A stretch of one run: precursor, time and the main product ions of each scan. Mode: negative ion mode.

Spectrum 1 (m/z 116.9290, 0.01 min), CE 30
116.9290(1.000),99.9262(0.022),73.0298(0.007)

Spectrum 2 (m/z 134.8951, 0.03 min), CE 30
134.8953(1.000),82.0435(0.006),72.9969(0.006)

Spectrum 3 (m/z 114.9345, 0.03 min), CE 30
114.9346(1.000),104.1427(0.030),59.0145(0.028),40.9364(0.029)

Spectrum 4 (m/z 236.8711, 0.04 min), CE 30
236.8711(1.000),159.8950(0.020),116.9287(0.019),74.9736(0.015)

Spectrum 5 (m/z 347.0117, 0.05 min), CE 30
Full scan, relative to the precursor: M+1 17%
185.5901(0.854),135.6649(0.872),80.6570(1.000),55.3402(0.781)

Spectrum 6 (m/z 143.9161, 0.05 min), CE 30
143.9169(0.266),99.9264(1.000),79.6917(0.125),40.5704(0.106)

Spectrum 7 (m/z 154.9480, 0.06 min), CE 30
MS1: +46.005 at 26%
154.9477(1.000),111.0209(0.391),44.8269(0.232),42.6695(0.224)

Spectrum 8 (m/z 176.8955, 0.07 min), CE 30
176.8958(1.000),165.7018(0.076),147.9649(0.085),103.7434(0.080),99.5685(0.094)
80.2224(0.064),78.9591(0.074),61.7746(0.068)

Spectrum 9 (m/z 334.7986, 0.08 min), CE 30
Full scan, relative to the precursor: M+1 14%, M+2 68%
334.7988(1.000),146.8305(0.047),99.9262(0.049),52.9078(0.045)

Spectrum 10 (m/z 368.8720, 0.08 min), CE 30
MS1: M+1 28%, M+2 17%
341.3154(0.962),135.2921(0.885),87.9557(1.000),66.0391(0.956),60.6631(0.952)
60.6207(0.939),51.5977(0.975)

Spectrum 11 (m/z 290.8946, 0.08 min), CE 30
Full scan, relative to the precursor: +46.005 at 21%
250.1902(0.914),177.0996(0.947),107.2102(1.000),70.1373(0.969),62.2687(0.995)
54.2946(0.922)

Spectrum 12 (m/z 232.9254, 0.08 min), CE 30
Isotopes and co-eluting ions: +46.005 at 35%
232.9264(1.000),214.9147(0.521),111.9366(0.402),71.0676(0.395)

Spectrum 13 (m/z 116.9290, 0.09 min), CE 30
116.9290(1.000),99.9262(0.020),73.0298(0.007)

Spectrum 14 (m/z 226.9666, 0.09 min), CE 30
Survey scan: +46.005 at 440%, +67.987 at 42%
178.1483(0.576),170.4193(0.618),158.9782(1.000),97.5912(0.723)

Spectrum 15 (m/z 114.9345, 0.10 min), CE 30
114.9346(1.000),93.6559(0.029),71.6025(0.028),63.1386(0.029)

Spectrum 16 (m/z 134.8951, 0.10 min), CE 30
134.8952(1.000),96.7336(0.030)

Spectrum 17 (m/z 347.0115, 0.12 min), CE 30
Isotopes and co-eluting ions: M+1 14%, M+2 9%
301.4610(0.833),251.5629(0.831),182.6454(0.895),173.0459(1.000),121.4583(0.833)
93.9297(0.871),65.0215(0.844)

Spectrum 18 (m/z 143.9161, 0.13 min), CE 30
143.9165(0.209),127.2977(0.134),99.9262(1.000),43.7988(0.113)

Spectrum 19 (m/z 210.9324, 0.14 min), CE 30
207.4216(0.935),155.2560(0.920),85.9532(0.859),69.0600(0.876),66.3538(0.769)
65.4031(1.000),50.6060(0.892)

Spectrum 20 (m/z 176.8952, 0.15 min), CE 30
176.8957(1.000),147.9651(0.074),146.9621(0.084),59.0139(0.105)

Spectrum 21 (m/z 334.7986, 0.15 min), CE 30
334.8020(1.000),181.6856(0.183),163.5018(0.206),130.6568(0.223),119.9333(0.197)

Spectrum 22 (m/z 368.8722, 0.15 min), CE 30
84.8515(0.638),75.3799(0.699),64.4928(1.000),59.4832(0.725),55.9170(0.581)
54.9430(0.782)

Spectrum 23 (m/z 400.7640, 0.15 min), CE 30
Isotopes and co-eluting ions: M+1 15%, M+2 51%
400.7660(1.000),382.7550(0.674),155.6753(0.267),83.1765(0.262),79.2360(0.282)
55.5746(0.303)

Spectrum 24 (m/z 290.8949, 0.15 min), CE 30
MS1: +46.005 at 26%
193.2551(0.934),104.8020(0.858),91.9756(0.914),60.7444(0.822),56.4042(1.000)
53.3041(0.864)

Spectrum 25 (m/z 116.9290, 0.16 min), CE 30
116.9291(1.000),99.9262(0.020),73.0299(0.007)

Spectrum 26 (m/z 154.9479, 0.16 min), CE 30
154.9483(1.000),146.1023(0.222),141.1247(0.239),114.0932(0.230),111.0204(0.526)

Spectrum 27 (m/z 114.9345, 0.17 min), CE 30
114.9345(1.000),97.9303(0.027),87.0349(0.029),80.0683(0.026),71.0144(0.035)

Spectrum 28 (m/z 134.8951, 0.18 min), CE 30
134.8953(1.000),118.8469(0.037)

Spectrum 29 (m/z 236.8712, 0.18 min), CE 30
236.8710(1.000),131.2391(0.088),129.4943(0.092),69.5614(0.094)

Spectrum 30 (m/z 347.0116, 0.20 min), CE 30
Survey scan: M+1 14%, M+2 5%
330.3615(0.859),327.7431(1.000),292.6913(0.778),217.2206(0.772),102.0992(0.831)

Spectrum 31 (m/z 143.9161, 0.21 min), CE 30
143.9166(0.162),99.9260(1.000),92.2211(0.136),78.4961(0.123)

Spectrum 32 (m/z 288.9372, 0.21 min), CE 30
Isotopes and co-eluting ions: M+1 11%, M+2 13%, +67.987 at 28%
174.9563(1.000),55.7194(0.430)

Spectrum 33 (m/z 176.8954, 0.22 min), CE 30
176.8959(1.000),159.0311(0.082),155.1679(0.065),146.9621(0.095)

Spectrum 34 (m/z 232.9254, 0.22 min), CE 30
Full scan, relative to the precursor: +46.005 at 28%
232.9261(1.000),214.9158(0.430),189.9254(0.262),145.0525(0.313),118.0678(0.284)

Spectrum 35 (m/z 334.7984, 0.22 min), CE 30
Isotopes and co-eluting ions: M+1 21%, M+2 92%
334.7988(1.000),184.5175(0.180),99.5628(0.211),82.1768(0.203)

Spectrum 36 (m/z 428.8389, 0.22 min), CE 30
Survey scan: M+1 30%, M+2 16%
273.9483(0.310),162.0556(0.294),116.9291(1.000),64.0001(0.258)

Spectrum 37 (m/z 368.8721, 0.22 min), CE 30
99.4521(0.903),87.9663(0.739),83.9238(1.000),66.3297(0.754)

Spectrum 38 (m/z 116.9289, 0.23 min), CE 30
116.9290(1.000),99.9261(0.020),73.0297(0.006)

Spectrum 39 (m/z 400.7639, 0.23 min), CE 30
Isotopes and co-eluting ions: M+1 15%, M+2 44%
400.7664(0.948),382.7548(1.000),320.9215(0.400),114.0693(0.470)

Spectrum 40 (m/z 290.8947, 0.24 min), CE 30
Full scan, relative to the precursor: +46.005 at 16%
143.2208(0.827),130.9251(0.862),108.8730(1.000),99.1809(0.810),96.3622(0.900)
67.7203(0.862),57.6626(0.908)

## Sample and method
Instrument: Thermo Orbitrap Exploris 120
Preparation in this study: Milk culture extracted with methanol and methyl tert-butyl ether, filtered 0.22 um; reversed-phase UHPLC (HSS T3) on Orbitrap, full scan m/z 70-1050, positive and negative ESI; Compound Discoverer.
This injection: material: sterilized milk culture; group: thermophile; method: negative ion mode; treatment: thermophilic isolate inoculated, 55 C for 48 hours; strain: isolate FR1
Dataset: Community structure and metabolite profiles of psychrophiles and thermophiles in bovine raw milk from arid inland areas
